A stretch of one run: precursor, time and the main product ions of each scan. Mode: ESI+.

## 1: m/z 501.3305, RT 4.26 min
210.149|16
230.140|6
255.173|7
272.198|19
337.212|22
354.237|13
382.234|26
454.315|6
473.338|5
501.328|100

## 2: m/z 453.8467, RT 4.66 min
209.164|20
210.149|75
211.153|30
227.175|26
277.232|23
340.265|26
389.814|36
390.314|100
444.838|55
453.844|88

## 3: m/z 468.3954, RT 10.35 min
133.086|20
177.112|13
239.148|6
283.175|40
311.294|19
328.321|23
368.352|100

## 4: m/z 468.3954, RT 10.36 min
133.086|24
177.111|14
195.122|3
221.138|2
239.149|4
283.175|50
311.295|20
328.322|20
368.352|100
412.376|2

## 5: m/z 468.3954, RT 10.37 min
133.085|33
177.112|24
184.170|3
195.123|5
239.149|6
283.175|83
311.294|19
328.321|22
368.353|100
412.376|4

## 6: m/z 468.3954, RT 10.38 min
133.086|36
177.112|32
195.122|6
239.149|7
283.175|100
311.294|16
328.321|12
368.352|59

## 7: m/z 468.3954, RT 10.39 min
133.085|40
177.112|28
195.123|8
239.148|6
283.175|100
311.295|12
328.321|11
368.353|57
412.377|2

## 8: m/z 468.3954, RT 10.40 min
133.086|42
177.112|27
195.123|7
221.138|3
239.148|4
283.175|100
311.295|7
328.321|6
368.353|30

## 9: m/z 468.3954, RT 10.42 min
133.085|39
177.112|23
195.122|6
221.139|3
239.150|6
283.175|100
311.295|7
328.323|5
368.352|28

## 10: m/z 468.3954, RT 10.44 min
133.085|33
177.112|32
195.123|7
221.139|2
239.149|5
283.175|100
311.294|2
328.321|3
368.353|14

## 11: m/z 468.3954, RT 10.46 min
133.086|38
177.112|25
195.122|5
221.139|3
239.150|5
283.175|100
311.295|2
368.353|5

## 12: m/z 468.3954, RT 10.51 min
133.086|42
177.112|26
195.122|7
221.138|3
239.149|8
283.175|100
368.352|6

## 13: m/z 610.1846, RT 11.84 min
221.085|13
266.998|2
281.051|10
355.070|100
371.100|5
415.036|5
489.055|2
577.126|2
610.185|39

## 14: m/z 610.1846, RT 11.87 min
221.084|14
281.052|11
355.070|100
371.100|4
415.037|5
489.056|3
577.125|3
610.185|35

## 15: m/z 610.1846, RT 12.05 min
221.084|13
267.000|2
281.051|11
355.070|100
371.101|5
415.036|4
489.055|2
610.184|35

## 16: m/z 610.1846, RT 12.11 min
221.084|14
281.051|10
355.070|100
371.101|5
415.037|4
489.056|3
577.128|3
610.185|37

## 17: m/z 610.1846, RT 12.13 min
221.084|13
281.051|11
355.070|100
371.102|5
415.037|4
489.055|3
577.129|3
610.184|38

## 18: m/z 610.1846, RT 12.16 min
221.085|12
281.051|11
355.070|100
371.101|5
415.036|5
489.055|3
577.129|3
610.185|38

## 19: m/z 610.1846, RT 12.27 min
221.084|14
281.051|11
355.070|100
371.101|5
415.035|5
489.055|3
577.128|3
610.185|39

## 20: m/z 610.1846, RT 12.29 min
221.085|14
267.000|2
281.051|11
355.070|100
371.102|5
415.037|5
489.057|4
577.127|3
610.185|35

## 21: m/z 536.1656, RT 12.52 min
147.066|10
221.085|8
281.051|100
299.061|10
326.967|5
341.018|11
415.037|33
453.785|10
503.106|23
519.139|6

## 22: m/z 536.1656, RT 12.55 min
147.065|8
221.084|8
223.063|3
281.051|100
299.062|11
341.017|11
415.037|28
503.108|27
519.139|8
536.165|5

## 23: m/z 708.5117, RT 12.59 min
551.330|5
607.391|22
663.454|100
708.511|34

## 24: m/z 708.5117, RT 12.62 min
551.329|5
607.391|23
663.454|100
708.512|33

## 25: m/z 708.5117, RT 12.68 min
551.329|5
607.391|24
663.454|100
708.512|31

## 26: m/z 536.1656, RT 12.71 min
147.066|8
221.084|7
281.051|100
299.061|10
341.018|11
415.037|30
439.204|9
495.266|34
503.108|30
519.139|7

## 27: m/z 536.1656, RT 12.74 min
147.066|7
221.084|6
281.051|100
299.061|10
341.019|11
415.037|28
439.202|14
495.266|60
503.107|29
519.140|7

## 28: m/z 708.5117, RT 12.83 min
495.266|2
551.328|6
607.392|27
663.454|100
663.496|2
708.512|31

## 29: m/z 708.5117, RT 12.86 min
551.328|6
607.391|28
663.454|100
663.496|2
708.512|31

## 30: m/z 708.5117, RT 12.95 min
551.328|5
607.391|25
663.454|100
708.511|33

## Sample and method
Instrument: Shimadzu 9030 QTOF mass spectrometer
Study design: Streptomyces sp. MBT84 was grown on minimal medium agar with or without catechol to test whether catechol elicits expression of biosynthetic gene clusters. Extracts were profiled by LC-MS/MS and molecular networking, alongside medium blanks.
Time: 5 days
Run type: medium control
Medium: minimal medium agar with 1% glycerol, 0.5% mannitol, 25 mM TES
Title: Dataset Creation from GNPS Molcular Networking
